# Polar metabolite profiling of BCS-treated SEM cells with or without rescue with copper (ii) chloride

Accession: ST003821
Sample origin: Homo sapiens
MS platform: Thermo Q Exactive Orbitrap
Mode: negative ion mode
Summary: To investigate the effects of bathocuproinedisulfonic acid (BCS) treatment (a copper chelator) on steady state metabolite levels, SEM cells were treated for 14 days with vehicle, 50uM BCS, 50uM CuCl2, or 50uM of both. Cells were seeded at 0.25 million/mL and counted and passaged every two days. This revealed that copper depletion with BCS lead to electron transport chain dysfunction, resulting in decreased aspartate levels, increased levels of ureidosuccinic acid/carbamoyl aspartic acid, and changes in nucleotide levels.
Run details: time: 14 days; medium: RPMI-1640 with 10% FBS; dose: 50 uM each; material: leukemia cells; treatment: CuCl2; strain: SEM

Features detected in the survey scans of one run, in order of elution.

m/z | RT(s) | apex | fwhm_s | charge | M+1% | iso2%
356.119 | 118 | 2.1e5 | 9 | - | - | -
530.286 | 118 | 1.5e5 | 4 | - | - | -
251.483 | 119 | 7.6e5 | 10 | 2 | 33 | -
528.273 | 119 | 7.6e5 | 10 | - | - | -
332.974 | 119 | 5.9e5 | 11 | - | - | -
249.150 | 119 | 5.3e5 | 10 | - | - | -
253.145 | 119 | 3.9e5 | 7 | - | - | -
806.560 | 119 | 3.3e5 | 10 | - | - | -
334.972 | 119 | 2.6e5 | 6 | - | - | -
281.176 | 119 | 2.4e5 | 7 | - | - | -
255.160 | 119 | 2.0e5 | 7 | - | - | -
554.290 | 119 | 1.9e5 | 6 | - | - | -
187.134 | 119 | 1.8e5 | 7 | - | - | -
315.161 | 119 | 1.7e5 | 7 | - | - | -
239.165 | 119 | 1.7e5 | 7 | - | - | -
698.562 | 119 | 1.5e5 | 6 | - | - | -
240.007 | 119 | 1.3e5 | 6 | - | - | -
332.982 | 120 | 4.6e5 | 6 | - | - | -
327.218 | 120 | 3.4e5 | 14 | - | - | -
499.099 | 120 | 3.2e5 | 10 | - | - | -
515.991 | 120 | 3.1e5 | 8 | - | - | -
521.182 | 120 | 2.7e5 | 8 | - | - | -
640.904 | 120 | 2.5e5 | 8 | - | - | -
551.192 | 120 | 2.0e5 | 10 | - | - | -
332.984 | 120 | 6.8e5 | 7 | - | - | -
226.181 | 120 | 5.5e5 | 10 | - | - | -
860.616 | 120 | 5.2e5 | 12 | - | - | -
211.134 | 120 | 4.3e5 | 7 | - | - | -
365.197 | 120 | 4.2e5 | 15 | - | - | -
209.155 | 120 | 3.2e5 | 7 | - | - | -
337.202 | 120 | 3.0e5 | 11 | - | - | -
279.160 | 120 | 2.4e5 | 9 | - | - | -
353.234 | 120 | 2.3e5 | 10 | - | - | -
255.124 | 120 | 1.8e5 | 9 | - | - | -
264.061 | 120 | 1.8e5 | 6 | - | - | -
874.624 | 120 | 1.8e5 | 19 | - | - | -
283.155 | 120 | 1.4e5 | 12 | - | - | -
285.207 | 120 | 1.3e5 | 4 | - | - | -
297.171 | 120 | 1.2e5 | 4 | - | - | -
301.145 | 120 | 1.2e5 | 6 | - | - | -
509.182 | 120 | 1.1e5 | 7 | - | - | -
270.207 | 121 | 1.7e5 | 6 | - | - | -
323.150 | 121 | 1.6e5 | 15 | - | - | -
763.567 | 122 | 1.6e6 | 16 | - | - | -
591.944 | 122 | 9.2e5 | 11 | 1 | 32 | 17
357.135 | 122 | 7.2e5 | 15 | 1 | 27 | -
376.973 | 122 | 5.8e5 | 10 | - | - | -
355.119 | 122 | 5.0e5 | 12 | - | - | -
317.213 | 122 | 4.8e5 | 13 | 1 | 21 | -
262.064 | 122 | 4.8e5 | 7 | - | - | -
347.187 | 122 | 4.6e5 | 16 | - | - | -
351.218 | 122 | 3.8e5 | 15 | - | - | -
253.181 | 122 | 3.4e5 | 9 | - | - | -
277.145 | 122 | 3.0e5 | 33 | - | - | -
480.310 | 122 | 2.5e5 | 10 | 1 | 50 | -
199.134 | 122 | 2.5e5 | 13 | - | - | -
299.165 | 122 | 2.5e5 | 10 | - | - | -
334.980 | 122 | 2.3e5 | 7 | - | - | -
355.249 | 122 | 2.3e5 | 9 | - | - | -
716.527 | 122 | 2.1e5 | 19 | - | - | -
313.145 | 122 | 2.0e5 | 8 | - | - | -
395.020 | 122 | 1.9e5 | 12 | - | - | -
485.084 | 122 | 1.9e5 | 7 | - | - | -
477.080 | 122 | 1.8e5 | 9 | - | - | -
325.202 | 122 | 1.6e5 | 14 | - | - | -
273.134 | 122 | 1.6e5 | 7 | - | - | -
823.588 | 122 | 1.5e5 | 12 | - | - | -
267.124 | 122 | 1.5e5 | 6 | - | - | -
288.994 | 122 | 1.4e5 | 6 | - | - | -
372.118 | 122 | 1.3e5 | 9 | - | - | -
537.212 | 122 | 1.2e5 | 4 | - | - | -
331.156 | 122 | 1.2e5 | 4 | - | - | -
287.223 | 122 | 1.2e5 | 7 | - | - | -
301.181 | 122 | 1.2e5 | 7 | - | - | -
319.155 | 122 | 1.2e5 | 4 | - | - | -
337.108 | 122 | 1.1e5 | 6 | - | - | -
354.962 | 123 | 1.3e6 | 9 | 1 | 15 | 42
498.289 | 123 | 5.9e5 | 10 | 1 | 35 | 10
303.948 | 123 | 2.5e5 | 9 | - | - | -
345.171 | 123 | 2.2e5 | 10 | - | - | -
301.011 | 123 | 2.0e5 | 8 | - | - | -
293.140 | 123 | 1.7e5 | 16 | - | - | -
386.934 | 123 | 1.3e5 | 8 | - | - | -
201.113 | 123 | 4.9e5 | 24 | - | - | -
555.225 | 123 | 3.1e5 | 9 | 1 | 31 | -
155.108 | 123 | 2.6e5 | 21 | - | - | -
153.092 | 123 | 2.4e5 | 12 | - | - | -
126.011 | 123 | 1.9e5 | 7 | - | - | -
305.176 | 123 | 1.8e5 | 9 | - | - | -
117.035 | 123 | 1.8e5 | 6 | - | - | -
227.129 | 123 | 1.8e5 | 19 | - | - | -
263.165 | 123 | 1.6e5 | 9 | - | - | -
464.315 | 123 | 1.4e5 | 10 | - | - | -
103.040 | 123 | 1.2e5 | 13 | - | - | -
349.238 | 123 | 1.1e5 | 10 | - | - | -
311.093 | 123 | 1.1e5 | 7 | - | - | -
584.358 | 124 | 4.7e5 | 10 | 1 | 30 | 6
371.114 | 124 | 3.9e5 | 9 | - | - | -
334.211 | 124 | 2.1e5 | 14 | - | - | -
437.267 | 124 | 1.2e5 | 6 | - | - | -
323.035 | 125 | 6.4e5 | 7 | 1 | 14 | -
149.010 | 125 | 6.2e5 | 9 | - | - | -
166.041 | 125 | 5.0e5 | 9 | - | - | -
177.092 | 125 | 4.0e5 | 10 | - | - | -
575.950 | 125 | 3.5e5 | 12 | 1 | 28 | 17
173.118 | 125 | 3.5e5 | 12 | - | - | -
318.968 | 125 | 3.5e5 | 9 | - | - | -
247.055 | 125 | 1.6e5 | 6 | - | - | -
74.007 | 125 | 1.6e5 | 6 | - | - | -
554.213 | 125 | 1.2e5 | 10 | - | - | -
131.035 | 125 | 1.2e5 | 9 | - | - | -
249.046 | 125 | 1.2e5 | 6 | - | - | -
279.045 | 126 | 1.3e6 | 7 | 1 | 13 | -
569.205 | 126 | 3.2e5 | 9 | - | - | -
282.020 | 126 | 1.7e5 | 9 | - | - | -
163.113 | 126 | 4.0e5 | 95 | - | - | -
362.958 | 126 | 2.5e5 | 9 | - | - | -
221.046 | 126 | 2.4e5 | 7 | - | - | -
125.097 | 126 | 1.8e5 | 22 | - | - | -
305.140 | 126 | 1.7e5 | 13 | - | - | -
272.050 | 126 | 1.2e5 | 10 | - | - | -
251.129 | 126 | 1.2e5 | 12 | - | - | -
159.066 | 126 | 1.2e5 | 13 | - | - | -
93.001 | 126 | 1.1e5 | 13 | - | - | -
329.176 | 127 | 1.2e6 | 9 | 1 | 26 | -
344.027 | 127 | 8.5e5 | 6 | 1 | 18 | -
329.234 | 127 | 7.8e5 | 9 | 1 | 19 | -
329.140 | 127 | 5.8e5 | 9 | 1 | 23 | -
359.151 | 127 | 3.1e5 | 16 | 1 | 30 | -
471.069 | 127 | 2.5e5 | 10 | 1 | 20 | -
582.343 | 127 | 1.9e5 | 10 | 1 | 45 | -
263.023 | 127 | 1.3e5 | 6 | - | - | -
559.973 | 127 | 1.1e5 | 9 | - | - | -
214.018 | 128 | 5.7e5 | 7 | - | - | -
168.984 | 128 | 4.6e5 | 7 | - | - | -
141.092 | 128 | 4.4e5 | 19 | - | - | -
553.207 | 128 | 3.9e5 | 10 | - | - | -
229.959 | 128 | 3.4e5 | 13 | - | - | -
556.328 | 128 | 3.3e5 | 9 | 1 | 27 | -
378.023 | 128 | 2.8e5 | 7 | - | - | -
170.986 | 128 | 2.7e5 | 9 | - | - | -
241.145 | 128 | 2.7e5 | 19 | - | - | -
482.254 | 128 | 2.5e5 | 15 | 1 | 39 | -
850.616 | 128 | 2.3e5 | 30 | - | - | -
185.987 | 128 | 2.2e5 | 9 | - | - | -
215.997 | 128 | 2.1e5 | 7 | - | - | -
209.046 | 128 | 2.1e5 | 10 | - | - | -
225.113 | 128 | 2.0e5 | 17 | - | - | -
513.176 | 128 | 1.7e5 | 9 | 1 | 22 | -
249.077 | 128 | 1.7e5 | 8 | - | - | -
309.062 | 128 | 1.4e5 | 9 | - | - | -
307.112 | 128 | 1.3e5 | 7 | - | - | -
252.067 | 128 | 1.2e5 | 7 | - | - | -
99.045 | 128 | 1.2e5 | 10 | - | - | -
289.145 | 129 | 2.5e5 | 10 | - | - | -
557.241 | 129 | 1.6e5 | 10 | 1 | 27 | -
197.996 | 129 | 1.3e6 | 9 | - | - | -
224.039 | 129 | 4.1e5 | 6 | - | - | -
154.006 | 129 | 3.2e5 | 9 | - | - | -
272.062 | 129 | 2.8e5 | 7 | - | - | -
465.018 | 129 | 2.3e5 | 9 | - | - | -
268.029 | 129 | 2.0e5 | 7 | - | - | -
136.017 | 129 | 1.8e5 | 10 | - | - | -
497.182 | 129 | 1.8e5 | 8 | 1 | 28 | -
93.019 | 129 | 1.5e5 | 18 | - | - | -
167.071 | 129 | 1.4e5 | 6 | - | - | -
463.064 | 129 | 1.4e5 | 10 | - | - | -
167.108 | 129 | 1.3e5 | 7 | - | - | -
165.092 | 129 | 1.3e5 | 22 | - | - | -
273.150 | 129 | 1.3e5 | 9 | - | - | -
752.564 | 129 | 1.2e5 | 10 | - | - | -
393.981 | 130 | 1.7e6 | 8 | 1 | 13 | -
346.051 | 130 | 1.0e6 | 9 | 1 | 17 | -
361.166 | 130 | 8.5e5 | 8 | 1 | 23 | -
302.061 | 130 | 5.1e5 | 9 | 1 | 20 | -
527.007 | 130 | 2.2e5 | 12 | - | - | -
389.126 | 130 | 1.6e5 | 12 | - | - | -
489.025 | 130 | 1.5e5 | 8 | - | - | -
199.994 | 131 | 4.0e5 | 9 | - | - | -
185.118 | 131 | 3.8e5 | 18 | - | - | -
136.040 | 131 | 2.2e5 | 12 | - | - | -
349.992 | 131 | 1.7e5 | 8 | - | - | -
291.124 | 131 | 1.3e5 | 12 | - | - | -
257.140 | 131 | 1.2e5 | 10 | - | - | -
241.108 | 131 | 1.2e5 | 21 | - | - | -
275.165 | 132 | 3.2e5 | 9 | - | - | -
289.932 | 132 | 2.4e5 | 9 | - | - | -
195.030 | 132 | 2.0e6 | 9 | 1 | 11 | -
182.038 | 132 | 9.9e5 | 9 | - | - | -
571.220 | 132 | 5.5e5 | 10 | 1 | 35 | -
237.124 | 132 | 5.2e5 | 30 | - | - | -
184.035 | 132 | 3.3e5 | 7 | - | - | -
184.018 | 132 | 2.9e5 | 12 | - | - | -
197.009 | 132 | 2.2e5 | 6 | - | - | -
268.073 | 132 | 2.1e5 | 6 | - | - | -
233.039 | 132 | 1.9e5 | 8 | - | - | -
182.010 | 132 | 1.7e5 | 22 | - | - | -
239.140 | 132 | 1.7e5 | 21 | - | - | -
356.027 | 132 | 1.6e5 | 7 | - | - | -
335.041 | 132 | 1.6e5 | 8 | - | - | -
